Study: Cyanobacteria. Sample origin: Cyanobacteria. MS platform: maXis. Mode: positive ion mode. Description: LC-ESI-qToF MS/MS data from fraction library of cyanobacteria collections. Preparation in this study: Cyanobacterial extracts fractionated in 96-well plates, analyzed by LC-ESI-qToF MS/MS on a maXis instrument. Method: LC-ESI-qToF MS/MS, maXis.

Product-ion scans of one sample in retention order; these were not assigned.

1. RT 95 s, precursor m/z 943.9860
> 40 %: 943.9907
≤ 10 %: 122.0589, 302.1529, 378.8678, 650.0563, 694.8077, 723.1912, 822.8176, 852.8023, 900.2450, 903.2513, 926.9186

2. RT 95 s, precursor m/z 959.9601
> 40 %: 959.9638
10–40 %: 139.0445, 178.0563, 424.3808
≤ 10 %: 801.3445, 842.5918, 848.7560, 878.9988, 958.0107

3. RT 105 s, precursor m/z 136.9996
> 40 %: 106.9990, 116.0028
10–40 %: 97.9937, 108.9940
≤ 10 %: 100.1098, 108.0001, 108.0167, 116.9827, 116.9999, 118.0010, 120.0464, 121.0363, 123.0592, 124.9730, 125.0122, 127.0072

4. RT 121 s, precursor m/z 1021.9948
> 40 %: 943.9919
10–40 %: 558.5029, 944.9914
≤ 10 %: 132.9934, 478.2069, 526.2861, 529.4780, 530.4998, 536.8679, 559.0062, 842.7998, 902.1989, 903.9274, 922.6405, 940.2732, 961.6875, 976.4334, 1003.9209

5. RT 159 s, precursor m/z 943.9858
> 40 %: 943.9930
≤ 10 %: 233.1157, 378.8215, 446.5078, 480.6520, 583.7972, 657.8746, 722.0253, 753.6779, 769.9880, 783.9630, 788.9250, 789.8701, 799.6782, 802.6301, 803.7978, 858.1818, 880.7936

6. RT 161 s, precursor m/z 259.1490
> 40 %: 259.1505
10–40 %: 219.0956
≤ 10 %: 97.0705, 112.0733, 121.0670, 130.0875, 135.0788, 174.0450, 176.9956, 179.9599, 195.8771, 197.9765, 218.9340, 236.9481, 237.1085, 245.0680, 247.9868, 257.1479

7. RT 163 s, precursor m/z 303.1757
> 40 %: 303.1788
10–40 %: 122.0985, 182.1054, 209.0470, 214.0260, 222.1617, 225.0994, 238.0707, 242.1633, 245.0524, 251.1057, 263.1222, 273.1058, 280.0667, 283.1596, 301.1826, 301.2403
≤ 10 %: 225.0337

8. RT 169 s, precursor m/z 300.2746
> 40 %: 300.2772
10–40 %: 105.0701, 282.1458
≤ 10 %: 114.1244, 140.1434, 149.0935, 173.0958, 193.0351, 195.0841, 197.1131, 201.1241, 244.1125, 254.1903, 256.0915, 258.0413, 281.1395, 298.1875, 298.2301

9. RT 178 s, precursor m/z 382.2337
> 40 %: 382.2367
10–40 %: 135.0764, 136.0706, 164.1157, 171.1165, 172.1121, 173.1312, 191.1030, 237.1748, 251.2082, 258.1051, 303.1121, 312.0654, 347.1806, 380.1871, 380.2147, 380.2763
≤ 10 %: 95.0903

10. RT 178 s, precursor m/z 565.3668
> 40 %: 565.3670
10–40 %: 277.1432, 339.1756, 482.3114, 563.2149, 563.2738, 563.3550, 563.3979
≤ 10 %: 150.0500, 167.1073, 168.0374, 309.1715, 346.0722, 432.3228, 447.2692, 459.2096, 501.0940, 529.9132

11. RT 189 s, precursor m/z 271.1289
> 40 %: 271.1296
10–40 %: 253.1205
≤ 10 %: 63.0802, 136.9683, 138.0559, 142.1622, 153.0540, 154.0776, 158.9655, 159.0784, 172.1465, 201.0558, 201.1302, 205.1574, 213.1301, 246.8972, 260.9910, 269.1364

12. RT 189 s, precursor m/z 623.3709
> 40 %: 623.3750
10–40 %: 161.0551, 271.1315, 310.1882, 355.1995, 356.1817, 361.1491, 447.2724, 505.3109, 563.3554, 564.3486, 603.3444
≤ 10 %: 135.0780, 261.1157, 358.1922, 361.2038, 563.2731, 620.3683

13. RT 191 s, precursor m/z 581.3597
> 40 %: 289.1400, 549.3403, 579.3466, 581.3613
10–40 %: 149.0943, 153.0883, 159.1157, 163.1101, 165.0860, 247.1631, 269.1680, 271.1295, 297.1606, 320.2010, 379.2431, 421.2519, 487.3405, 547.3644

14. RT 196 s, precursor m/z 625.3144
> 40 %: 625.3196
10–40 %: 161.0571, 261.1092, 393.1860, 493.2430, 591.3112, 623.3770
≤ 10 %: 159.0760, 193.0857, 293.1342, 327.1554, 356.2163, 358.1800, 361.1624, 459.2221, 475.2364, 494.2400, 563.3503

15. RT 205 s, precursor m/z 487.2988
> 40 %: 437.2619, 453.2973, 455.2800, 469.2949, 470.2988, 485.2936, 487.3008
10–40 %: 135.0811, 137.0955, 147.0777, 157.1189, 247.1336, 287.1326, 362.1501, 415.2549, 438.2688, 454.3019, 485.3585

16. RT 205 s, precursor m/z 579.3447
> 40 %: 579.3489
10–40 %: 193.1540, 211.1711, 223.1315, 241.1502, 387.1764, 395.2385, 403.2436, 419.2478, 445.2595, 477.2753, 489.2950, 544.3310, 547.3300, 547.3598, 564.3838, 576.3293, 577.3306

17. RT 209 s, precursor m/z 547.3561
> 40 %: 547.3602
≤ 10 %: 231.1387, 235.1777, 237.1647, 257.1533, 265.1782, 269.1167, 275.1755, 287.1259, 350.1536, 405.2249, 472.3193, 481.2764, 526.0035, 530.3582, 545.2180, 545.2919, 545.3407

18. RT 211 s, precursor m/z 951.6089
> 40 %: 487.3012
10–40 %: 437.2644, 438.2691, 455.2719, 469.2917, 488.3037, 491.3324, 492.3323, 547.3553
≤ 10 %: 451.2841, 453.2928, 454.2996, 456.2715, 470.2880, 489.3119, 548.3630, 623.3807, 951.6159

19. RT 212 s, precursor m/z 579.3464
> 40 %: 579.3513
10–40 %: 547.3223
≤ 10 %: 249.1463, 261.1471, 293.1712, 345.2053, 377.2278, 387.2149, 388.2169, 419.2368, 431.2373, 463.2657, 477.2867, 515.2964, 516.2999, 529.3147, 548.3282, 577.3358

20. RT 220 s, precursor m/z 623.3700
> 40 %: 623.3745
10–40 %: 138.0373, 393.2837, 447.2634, 545.3407, 563.3428, 564.3591
≤ 10 %: 164.9915, 229.0710, 241.1393, 255.1368, 346.9615, 367.2101, 368.2134, 431.3055, 505.3070, 551.2922, 562.9521

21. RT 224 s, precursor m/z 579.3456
> 40 %: 577.3342, 579.3476
10–40 %: 177.0921, 208.1187, 249.1398, 277.1832, 313.1730, 333.2076, 345.1985, 401.2307, 419.2359, 461.2666, 463.2621, 499.1470, 516.2987, 547.3226, 548.3267, 576.3325

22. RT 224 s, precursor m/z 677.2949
> 40 %: 677.2990
10–40 %: 345.1417, 352.7243, 354.1949, 437.1922, 554.2978, 583.2999, 671.3435, 675.3951
≤ 10 %: 149.1324, 245.1148, 248.1781, 267.1849, 355.2032, 371.1787, 417.1426, 417.3540, 626.7688

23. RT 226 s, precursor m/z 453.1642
> 40 %: 403.3191, 421.3286
10–40 %: 123.1171, 199.1105, 236.1003, 367.2914, 404.3204, 415.3170, 416.3239, 422.3313, 433.3315, 434.3325, 451.2340, 451.2867, 453.1646
≤ 10 %: 146.9698, 201.1293, 276.0081

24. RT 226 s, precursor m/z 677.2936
> 40 %: 677.2980
10–40 %: 175.0943, 437.1914, 497.2410, 603.2598, 629.4175
≤ 10 %: 97.0646, 215.7738, 291.1938, 298.1670, 349.1375, 468.2275, 491.3228, 555.2851, 601.2283, 649.2833, 652.3271, 674.4175

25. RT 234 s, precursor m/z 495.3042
> 40 %: 495.3064
10–40 %: 124.9722, 139.0071, 148.0528, 183.0316, 217.1033, 223.0497, 261.0522, 289.1697, 355.1808, 394.0803, 464.2737, 474.3762, 491.3141, 492.3384, 493.2187, 493.2910, 493.3223

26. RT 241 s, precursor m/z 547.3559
> 40 %: 547.3588
10–40 %: 545.3445
≤ 10 %: 133.1014, 135.0835, 145.0003, 303.1852, 345.0292, 391.4730, 394.1795, 410.0351, 454.1826, 469.8442, 471.3137, 513.3260, 519.7504, 526.9907, 544.3232, 545.2591

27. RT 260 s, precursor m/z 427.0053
> 40 %: 141.0651, 389.0342, 391.0351, 393.0278, 425.0122, 427.0068
10–40 %: 168.0213, 201.9948, 203.9870, 211.0569, 243.0169, 245.0153, 266.0552, 301.0067, 327.0602, 355.0633, 392.0350, 425.2287

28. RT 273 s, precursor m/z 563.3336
> 40 %: 563.3320
10–40 %: 483.1862, 531.3275
≤ 10 %: 131.0040, 155.0823, 184.1308, 222.1173, 265.1263, 271.1311, 346.1723, 349.1635, 389.8599, 466.5235, 519.4841, 521.2849, 524.7260, 560.2802, 561.3425

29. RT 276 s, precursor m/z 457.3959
> 40 %: 457.3985
10–40 %: 125.9978, 178.9579, 269.1470, 273.2244, 455.3124
≤ 10 %: 135.1182, 158.0835, 160.9287, 162.9755, 184.1147, 253.1601, 300.1947, 323.1212, 402.7007, 403.1242, 454.2911, 454.7864

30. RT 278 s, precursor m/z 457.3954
> 40 %: 457.3991
10–40 %: 116.0717, 158.0799, 173.1299, 195.0702, 197.0517, 197.0880, 198.0868, 268.2075, 320.7428, 333.1801, 355.3420, 380.3145, 382.2849, 423.3813, 437.3112, 454.2731, 455.3052

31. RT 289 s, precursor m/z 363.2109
> 40 %: 363.2144
10–40 %: 361.2378
≤ 10 %: 147.0831, 170.1026, 191.1371, 211.0625, 217.1558, 229.0796, 232.0987, 247.0857, 285.1504, 297.1788, 307.1546, 329.2363, 341.1414, 343.1776, 343.2285, 360.2305

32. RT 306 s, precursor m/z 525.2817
> 40 %: 525.2856
10–40 %: 507.2725
≤ 10 %: 361.2494, 393.2072, 434.2448, 434.9757, 435.2472, 436.2542, 437.2355, 448.9802, 449.2646, 463.2939, 495.2775, 496.2437, 496.2764, 497.2474, 508.2762, 509.2685

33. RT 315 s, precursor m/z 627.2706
> 40 %: 627.2754
10–40 %: 513.3162, 545.3424, 547.3575, 593.2507, 595.2420, 625.2701
≤ 10 %: 183.0253, 319.2216, 333.2103, 514.3253, 545.5038, 546.3457, 549.3563, 564.3323, 594.2545, 596.2548, 625.3803

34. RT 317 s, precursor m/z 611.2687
> 40 %: 529.3528, 609.2747, 611.2756
10–40 %: 445.2956, 530.3508
≤ 10 %: 69.9209, 178.9821, 182.0170, 217.0770, 235.0710, 244.1034, 255.0926, 294.6857, 386.2298, 450.4578, 519.5555, 529.1859, 572.2878

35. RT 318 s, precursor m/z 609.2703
> 40 %: 529.3505, 609.2736
10–40 %: 209.1107, 243.1186, 250.9358, 269.1668, 361.1891, 474.1555, 491.2614, 521.1127, 530.3531, 531.3674, 553.2740, 560.0334, 575.2358, 590.2780, 607.3321, 607.3502

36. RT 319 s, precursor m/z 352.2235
> 40 %: 231.1369, 352.2272
10–40 %: 122.0956, 139.0740, 227.0676, 273.1693, 290.1736
≤ 10 %: 131.0835, 133.0716, 177.1706, 189.1284, 203.1550, 205.1205, 208.0958, 237.1751, 279.1086, 320.9355, 350.2118

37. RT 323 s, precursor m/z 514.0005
> 40 %: 203.9918, 383.9653, 385.9639
10–40 %: 201.9930, 204.9968, 205.9887, 237.1690, 355.9713, 384.9704, 386.9652, 387.9562
≤ 10 %: 168.0393, 264.1325, 313.0300, 381.9647, 465.2652, 512.0087, 514.0049

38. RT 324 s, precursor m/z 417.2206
> 40 %: 219.0981, 285.1452, 331.1528, 332.1537, 371.1791, 372.1894, 417.2188
10–40 %: 167.0710, 178.0934, 179.0654, 199.0712, 205.0797, 218.1236, 233.1155, 245.1134, 259.1309, 273.1478, 383.2185

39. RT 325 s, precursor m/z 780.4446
> 40 %: 780.4476
10–40 %: 366.1247, 422.2725
≤ 10 %: 215.1780, 247.0915, 251.1218, 334.2116, 346.0283, 352.8966, 357.2020, 372.0999, 390.1472, 390.1944, 443.2507, 467.9265, 570.5197, 682.3787, 708.3987

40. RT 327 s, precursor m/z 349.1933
> 40 %: 349.1967
10–40 %: 139.0705, 156.8248, 176.0702, 188.0324, 240.1207, 257.0608, 273.2574, 283.1465, 328.1604, 346.2466
≤ 10 %: 234.1198, 235.1368, 281.1473, 285.2234, 293.1262, 301.2065, 342.0816

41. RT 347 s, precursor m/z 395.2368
> 40 %: 235.1275, 361.2325, 395.2394
10–40 %: 73.0507, 152.0806, 157.0965, 207.0993, 211.0983, 211.1256, 236.1285, 287.2572, 295.1469, 295.1869, 307.1489, 317.2091, 377.2762, 378.2021, 379.2744

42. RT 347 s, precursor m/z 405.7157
> 40 %: 403.2423, 405.7198
10–40 %: 129.0726, 148.0794, 213.0576, 243.1464, 274.1586, 275.1311, 280.1402, 316.1630, 370.1901, 386.2490, 387.2543
≤ 10 %: 230.1653, 261.1423, 304.9760, 383.2312, 387.1570

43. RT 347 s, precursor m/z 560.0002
> 40 %: 558.0067, 560.0017
10–40 %: 166.0173, 246.0461, 248.0408, 282.0218, 317.0288, 319.0288, 405.7194, 428.0921, 429.0949, 430.0877, 466.0555, 466.0836, 486.0471, 488.0541, 522.0259
≤ 10 %: 168.0121

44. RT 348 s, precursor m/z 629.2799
> 40 %: 627.2859, 629.2838
≤ 10 %: 149.0959, 163.0492, 181.0997, 182.1135, 195.1119, 250.0787, 335.2140, 343.1682, 355.1469, 439.7749, 513.3177, 547.3608, 548.3467, 615.2520, 626.2861, 627.3978

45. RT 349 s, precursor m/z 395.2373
> 40 %: 235.1309, 395.2390
10–40 %: 169.0851, 233.1511, 236.1311, 249.1419, 295.1851, 361.2339, 362.2374, 377.2288
≤ 10 %: 202.0986, 213.1215, 223.1308, 234.1532, 237.1393, 250.1555, 289.1477, 307.1519

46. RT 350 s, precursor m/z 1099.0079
> 40 %: 558.0054, 560.0031, 562.0008
10–40 %: 522.0323, 524.0262, 559.0073, 561.0070, 563.0031, 563.9977
≤ 10 %: 464.0710, 466.0676, 488.0502, 502.0485, 523.0303, 525.0273, 526.0241, 565.0005, 565.9975

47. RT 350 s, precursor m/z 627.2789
> 40 %: 627.2857
10–40 %: 546.3427, 547.3525, 625.2659
≤ 10 %: 158.9982, 183.0629, 245.1180, 314.9801, 321.0672, 363.2002, 406.2151, 439.3368, 460.7082, 464.0335, 488.3318, 513.3347, 527.3223, 625.2549

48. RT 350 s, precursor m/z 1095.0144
> 40 %: 558.0065, 560.0053, 562.0020
10–40 %: 522.0312, 524.0295, 559.0097, 561.0052, 563.0037, 563.9982
≤ 10 %: 428.0952, 464.0743, 466.0717, 486.0491, 500.0529, 502.0420, 523.0333, 526.0297, 528.0214

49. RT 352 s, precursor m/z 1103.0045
> 40 %: 560.0021, 562.0029, 563.9954
10–40 %: 488.0515, 524.0244, 525.0333, 526.0291, 528.0183, 557.9995, 561.0065, 562.9981, 564.9998, 565.9948
≤ 10 %: 430.0880, 522.0168, 522.0289, 528.8740, 647.5474

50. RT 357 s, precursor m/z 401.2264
> 40 %: 401.2287
10–40 %: 178.0939, 179.0673, 217.1170, 219.0978, 259.0347, 259.1324, 269.1497, 274.1503, 275.1251, 275.1607, 287.1627, 313.1416, 315.1604, 323.2151, 377.1886, 386.2341, 399.2095

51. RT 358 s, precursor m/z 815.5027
> 40 %: 419.2410, 815.5149
10–40 %: 199.0671, 219.0987, 273.1454, 281.1004, 313.1423, 314.1470, 331.1450, 359.2219, 405.1928, 405.2890, 417.2184, 420.2363, 445.7218, 459.2355, 587.6943, 699.4380

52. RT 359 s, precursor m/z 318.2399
> 40 %: 231.1373, 318.2411
10–40 %: 105.0696, 117.0667, 121.0995, 125.0545, 131.0840, 133.1015, 135.0781, 137.1326, 141.0727, 147.0839, 159.1172, 161.0974, 189.1292, 203.1422, 213.1306, 232.1402

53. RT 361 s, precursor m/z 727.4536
> 40 %: 727.4578
10–40 %: 413.2777, 419.2332
≤ 10 %: 174.0530, 180.0352, 194.1262, 277.1136, 280.9036, 330.2258, 331.1596, 363.1558, 398.1921, 407.2026, 412.9662, 439.2826, 441.2978, 446.2347, 725.8652

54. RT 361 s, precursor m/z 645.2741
> 40 %: 531.3266, 643.2808, 645.2792
10–40 %: 155.1065, 403.2445, 532.3325, 611.2542, 613.2495
≤ 10 %: 307.1452, 309.1999, 404.2497, 485.1718, 486.1733, 533.3379, 545.3433, 563.3597, 612.2571, 614.2599

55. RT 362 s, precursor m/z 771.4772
> 40 %: 771.4824
10–40 %: 385.2381
≤ 10 %: 135.0788, 146.1120, 180.1057, 191.1070, 198.1162, 199.0797, 226.9474, 279.1268, 287.1747, 289.1493, 376.2460, 395.2347, 420.2569, 422.2476, 686.0641, 769.3721

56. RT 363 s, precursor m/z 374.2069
> 40 %: 374.2084
10–40 %: 183.0279, 372.2145
≤ 10 %: 119.0889, 143.0845, 196.0889, 199.1133, 235.1226, 250.0598, 252.1459, 255.1368, 261.1647, 281.1658, 309.1996, 315.6763, 334.2126, 357.1787, 372.2437

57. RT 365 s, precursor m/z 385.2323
> 40 %: 385.2321
10–40 %: 159.1011, 195.0431, 301.1265, 309.1996, 310.2084, 321.1814, 339.1926, 352.7804, 382.2360, 383.2231
≤ 10 %: 132.0449, 133.0669, 175.1101, 203.0732, 287.1526, 375.1851, 382.2849

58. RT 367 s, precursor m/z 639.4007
> 40 %: 639.4076
10–40 %: 559.3229
≤ 10 %: 161.1006, 256.2029, 270.1078, 317.2129, 320.1726, 353.2141, 355.2144, 357.2919, 369.1950, 403.2475, 448.2848, 482.2941, 531.3225, 539.2400, 569.9413, 637.4795

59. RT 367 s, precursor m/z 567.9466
> 40 %: 565.9518, 567.9499
10–40 %: 529.9784, 531.9735, 533.9637
≤ 10 %: 112.0219, 166.0182, 201.9940, 289.0515, 325.0298, 408.0449, 494.0043, 495.0005, 495.9893, 527.3050, 532.9684, 565.2425, 566.2443

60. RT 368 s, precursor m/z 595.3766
> 40 %: 595.3804
≤ 10 %: 147.1121, 175.0679, 182.1216, 215.1340, 218.0720, 248.0589, 263.1562, 284.1653, 285.1425, 381.3164, 391.2601, 440.2007, 467.2201, 509.2627, 532.3784, 546.5172, 593.3530

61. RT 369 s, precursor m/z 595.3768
> 40 %: 595.3801
≤ 10 %: 127.0406, 149.0983, 171.0671, 209.0414, 243.1277, 246.0630, 261.2226, 303.1295, 337.2266, 356.7090, 368.1479, 415.6926, 417.2117, 427.1326, 455.3962, 469.2487, 532.3678

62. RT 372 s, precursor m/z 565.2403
> 40 %: 565.2417
10–40 %: 226.0561, 336.1549, 359.2132, 463.2150, 465.2244, 477.1940, 493.2160, 493.2567, 521.2534, 522.2164, 522.2625, 537.2421, 550.2206, 563.0062
≤ 10 %: 155.0848, 177.0301, 208.9522

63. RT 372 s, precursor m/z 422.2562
> 40 %: 221.1137, 275.1604, 333.1659
10–40 %: 220.1036, 222.1135, 226.0551, 233.1118, 247.1327, 263.1538, 276.1742, 291.1192, 321.2278, 332.1465, 385.2328, 386.9988, 419.2330, 420.2634, 422.2608

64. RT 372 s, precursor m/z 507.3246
> 40 %: 507.3283
≤ 10 %: 107.0879, 181.0113, 187.0974, 227.1102, 243.1215, 274.2485, 280.1502, 291.2787, 351.1711, 361.1737, 379.3176, 393.7563, 422.3049, 426.9646, 462.9502, 467.3041, 505.3026

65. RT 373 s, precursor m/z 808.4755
> 40 %: 808.4832
10–40 %: 722.4089
≤ 10 %: 326.1967, 337.2343, 341.2048, 349.0223, 349.1772, 387.0004, 401.2199, 413.2844, 417.2256, 421.2586, 429.2647, 443.1330, 445.2486, 683.4132, 723.4075, 736.4206

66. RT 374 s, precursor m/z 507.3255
> 40 %: 507.3288
10–40 %: 181.1004, 182.0943, 464.9459
≤ 10 %: 182.8099, 190.0903, 191.0787, 211.0347, 228.0462, 259.2192, 280.2435, 342.2545, 381.1859, 387.0113, 421.2146, 426.9754, 428.9594, 462.9409

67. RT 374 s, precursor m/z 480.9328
> 40 %: 406.9828, 408.9830, 442.9632, 444.9588, 446.9559
10–40 %: 351.0207, 371.0084, 385.0040, 387.0010, 407.9880, 410.9801, 422.9766, 424.9739, 443.9619, 445.9612, 448.9464, 478.9382, 480.9314

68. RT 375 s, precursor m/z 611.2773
> 40 %: 611.2836
10–40 %: 193.1624, 222.1114, 240.0867, 323.2154, 365.1335, 428.2400, 456.9496, 460.9496, 529.3499, 530.3520, 537.2421, 549.3715, 550.3868, 567.2470, 591.2365, 608.2641, 609.2703

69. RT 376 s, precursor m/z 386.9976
> 40 %: 385.2340
10–40 %: 130.1217, 180.0700, 190.1014, 219.0982, 226.0491, 239.0559, 240.0538, 249.1229, 312.1747, 320.6823, 333.1548, 343.2222, 349.0221, 351.0213, 367.2111, 384.9995, 386.9993

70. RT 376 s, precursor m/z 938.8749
> 40 %: 478.9379, 480.9355, 482.9336
10–40 %: 239.0573, 349.0270, 351.0255, 385.0021, 387.0028, 406.9850, 408.9829, 420.9844, 422.9740, 444.9581, 479.9419, 481.9376, 484.9305, 498.9438
≤ 10 %: 442.9627

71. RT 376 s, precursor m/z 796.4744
> 40 %: 796.4822
10–40 %: 337.2343, 338.2356, 724.4193, 794.4706
≤ 10 %: 218.1368, 235.1262, 301.2199, 357.2319, 377.2337, 385.2327, 402.2376, 403.2384, 417.2258, 419.2420, 420.9809, 421.2499, 725.4309

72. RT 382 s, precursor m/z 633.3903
> 40 %: 319.2236, 513.3532, 514.3575, 633.3965
10–40 %: 320.2270, 337.2382, 515.3588, 573.3731
≤ 10 %: 207.1019, 233.1218, 245.1109, 321.2295, 324.2288, 333.2018, 335.1859, 338.2380, 353.1964, 422.9709

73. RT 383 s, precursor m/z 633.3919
> 40 %: 633.3965
10–40 %: 319.2212, 513.3546, 514.3567
≤ 10 %: 207.0976, 320.2295, 321.2336, 324.2270, 331.2318, 333.2016, 334.1985, 337.2328, 383.2187, 424.9723, 515.3562, 573.3756, 574.3765, 631.3702

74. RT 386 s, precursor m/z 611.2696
> 40 %: 529.3471, 609.2751, 611.2736
10–40 %: 530.3484, 608.2617, 609.3724
≤ 10 %: 140.1405, 193.1579, 205.0663, 209.1307, 223.1122, 276.2066, 328.1747, 356.1530, 425.1646, 429.3198, 470.7289, 573.0797
